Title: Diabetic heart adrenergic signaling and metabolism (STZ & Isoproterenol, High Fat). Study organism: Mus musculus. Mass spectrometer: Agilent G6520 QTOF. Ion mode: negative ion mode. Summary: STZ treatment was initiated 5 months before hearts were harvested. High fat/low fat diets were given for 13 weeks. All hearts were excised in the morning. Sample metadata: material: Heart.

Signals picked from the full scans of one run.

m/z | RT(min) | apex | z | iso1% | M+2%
120.039 | 0.13 | 8.5e2 | - | - | -
330.975 | 0.21 | 7.1e2 | - | - | -
235.000 | 0.28 | 1.1e3 | - | - | -
345.092 | 0.28 | 9.5e2 | - | - | -
177.042 | 0.30 | 1.2e3 | - | - | -
259.922 | 0.31 | 8.6e2 | - | - | -
314.910 | 0.31 | 8.4e2 | - | - | -
465.136 | 0.35 | 1.2e3 | - | - | -
444.133 | 0.35 | 8.3e2 | - | - | -
636.209 | 0.40 | 1.0e3 | - | - | -
345.088 | 0.40 | 8.9e2 | - | - | -
209.071 | 0.41 | 8.1e2 | - | - | -
265.032 | 0.44 | 7.5e2 | - | - | -
176.983 | 0.44 | 7.1e2 | - | - | -
210.933 | 0.46 | 1.5e3 | - | - | -
235.001 | 0.46 | 8.4e2 | - | - | -
318.883 | 0.46 | 7.0e2 | - | - | -
159.848 | 0.49 | 1.0e3 | - | - | -
600.238 | 0.51 | 7.6e2 | - | - | -
176.900 | 0.53 | 1.3e3 | - | - | -
120.039 | 0.54 | 8.7e2 | - | - | -
330.977 | 0.56 | 7.7e2 | - | - | -
174.955 | 0.59 | 8.9e2 | - | - | -
345.092 | 0.64 | 9.8e2 | - | - | -
198.956 | 0.64 | 8.6e2 | - | - | -
389.312 | 0.68 | 9.9e2 | - | - | -
234.999 | 0.69 | 7.5e2 | - | - | -
314.909 | 0.71 | 7.1e2 | - | - | -
288.911 | 0.73 | 1.1e3 | - | - | -
256.239 | 0.73 | 8.1e2 | - | - | -
202.055 | 0.74 | 8.2e2 | - | - | -
265.150 | 0.74 | 7.4e2 | - | - | -
345.095 | 0.79 | 1.0e3 | - | - | -
327.032 | 0.79 | 9.5e2 | - | - | -
233.924 | 0.81 | 9.3e2 | - | - | -
422.233 | 0.81 | 8.3e2 | - | - | -
465.136 | 0.84 | 1.4e3 | - | - | -
984.995 | 0.84 | 8.5e2 | - | - | -
380.976 | 0.88 | 6.8e2 | - | - | -
392.292 | 0.89 | 1.4e3 | - | - | -
209.067 | 0.89 | 9.2e2 | - | - | -
316.883 | 0.89 | 9.1e2 | - | - | -
327.027 | 0.89 | 8.0e2 | - | - | -
444.139 | 0.89 | 7.6e2 | - | - | -
192.910 | 0.89 | 6.9e2 | - | - | -
161.843 | 0.91 | 1.1e3 | - | - | -
345.090 | 0.91 | 9.9e2 | - | - | -
174.957 | 0.91 | 6.9e2 | - | - | -
444.132 | 0.93 | 7.7e2 | - | - | -
234.998 | 0.94 | 8.3e2 | - | - | -
519.114 | 0.96 | 8.5e2 | - | - | -
263.012 | 1.01 | 9.1e2 | - | - | -
312.909 | 1.03 | 1.4e3 | - | - | -
330.978 | 1.03 | 7.0e2 | - | - | -
159.844 | 1.06 | 9.7e2 | - | - | -
466.131 | 1.06 | 7.1e2 | - | - | -
265.027 | 1.08 | 8.5e2 | - | - | -
168.992 | 1.11 | 7.0e2 | - | - | -
157.123 | 1.11 | 6.9e2 | - | - | -
249.039 | 1.16 | 1.5e3 | - | - | -
329.096 | 1.17 | 7.3e2 | - | - | -
176.899 | 1.19 | 1.5e3 | - | - | -
257.926 | 1.19 | 1.2e3 | - | - | -
316.880 | 1.19 | 8.5e2 | - | - | -
263.007 | 1.21 | 1.1e3 | - | - | -
330.920 | 1.22 | 1.1e3 | - | - | -
261.059 | 1.22 | 7.6e2 | - | - | -
209.067 | 1.22 | 6.9e2 | - | - | -
345.087 | 1.24 | 9.3e2 | - | - | -
259.923 | 1.26 | 8.6e2 | - | - | -
959.980 | 1.27 | 1.2e3 | - | - | -
444.137 | 1.29 | 8.7e2 | - | - | -
329.289 | 1.32 | 1.1e3 | - | - | -
422.229 | 1.32 | 8.7e2 | - | - | -
519.110 | 1.32 | 8.4e2 | - | - | -
345.090 | 1.32 | 8.3e2 | - | - | -
332.271 | 1.34 | 1.2e3 | - | - | -
214.916 | 1.34 | 7.4e2 | - | - | -
600.237 | 1.36 | 7.8e2 | - | - | -
280.985 | 1.36 | 6.9e2 | - | - | -
198.956 | 1.39 | 1.1e3 | - | - | -
209.070 | 1.39 | 8.3e2 | - | - | -
265.031 | 1.39 | 6.9e2 | - | - | -
230.917 | 1.41 | 7.3e2 | - | - | -
636.213 | 1.42 | 1.1e3 | - | - | -
327.030 | 1.42 | 9.1e2 | - | - | -
290.060 | 1.42 | 7.4e2 | - | - | -
272.103 | 1.46 | 9.1e2 | - | - | -
212.083 | 1.46 | 7.2e2 | - | - | -
407.159 | 1.49 | 9.6e2 | - | - | -
196.905 | 1.49 | 7.7e2 | - | - | -
389.310 | 1.51 | 1.4e3 | - | - | -
159.845 | 1.51 | 1.1e3 | - | - | -
286.915 | 1.54 | 1.2e3 | - | - | -
600.242 | 1.54 | 8.8e2 | - | - | -
263.007 | 1.54 | 8.3e2 | - | - | -
519.116 | 1.57 | 8.7e2 | - | - | -
637.210 | 1.59 | 1.2e3 | 1 | 44 | -
599.530 | 1.59 | 1.2e3 | - | - | -
755.383 | 1.62 | 1.1e3 | - | - | -
